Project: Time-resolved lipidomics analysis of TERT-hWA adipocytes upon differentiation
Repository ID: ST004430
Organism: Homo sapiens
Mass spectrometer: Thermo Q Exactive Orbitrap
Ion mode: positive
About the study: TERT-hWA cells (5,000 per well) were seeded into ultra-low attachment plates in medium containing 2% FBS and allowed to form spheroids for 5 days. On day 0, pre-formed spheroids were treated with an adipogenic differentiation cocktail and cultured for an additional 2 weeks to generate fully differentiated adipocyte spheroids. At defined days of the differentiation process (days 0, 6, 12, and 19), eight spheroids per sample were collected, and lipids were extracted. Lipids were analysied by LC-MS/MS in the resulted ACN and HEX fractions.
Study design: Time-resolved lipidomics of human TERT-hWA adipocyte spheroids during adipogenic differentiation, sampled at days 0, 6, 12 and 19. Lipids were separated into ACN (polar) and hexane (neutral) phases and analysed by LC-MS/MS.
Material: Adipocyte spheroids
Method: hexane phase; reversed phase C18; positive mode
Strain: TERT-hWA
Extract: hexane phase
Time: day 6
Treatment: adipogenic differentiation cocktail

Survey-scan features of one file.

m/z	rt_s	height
332.840	1337	5.5e4
316.213	1337	5.0e4
321.241	1337	5.0e4
594.603	1337	4.8e4
369.372	1339	2.1e5
546.344	1339	1.6e5
433.332	1339	1.5e5
982.881	1339	1.4e5
679.628	1339	1.4e5
429.409	1339	1.4e5
558.858	1339	1.4e5
285.258	1339	9.6e4
306.243	1339	9.1e4
299.274	1339	8.7e4
389.347	1339	7.6e4
631.810	1339	7.5e4
326.342	1339	6.7e4
369.300	1339	6.0e4
422.882	1342	2.4e5
257.227	1342	2.3e5
287.274	1342	2.1e5
658.652	1342	1.8e5
259.242	1342	1.7e5
515.893	1342	1.7e5
437.876	1342	1.7e5
403.233	1342	1.5e5
313.289	1342	1.5e5
548.829	1342	1.4e5
573.851	1342	1.2e5
273.258	1342	1.2e5
925.764	1342	1.2e5
344.105	1342	1.1e5
1025.991	1342	1.1e5
301.289	1342	1.0e5
796.740	1342	8.6e4
264.929	1342	7.7e4
536.804	1342	6.9e4
604.791	1342	6.6e4
606.788	1342	6.4e4
305.246	1342	5.8e4
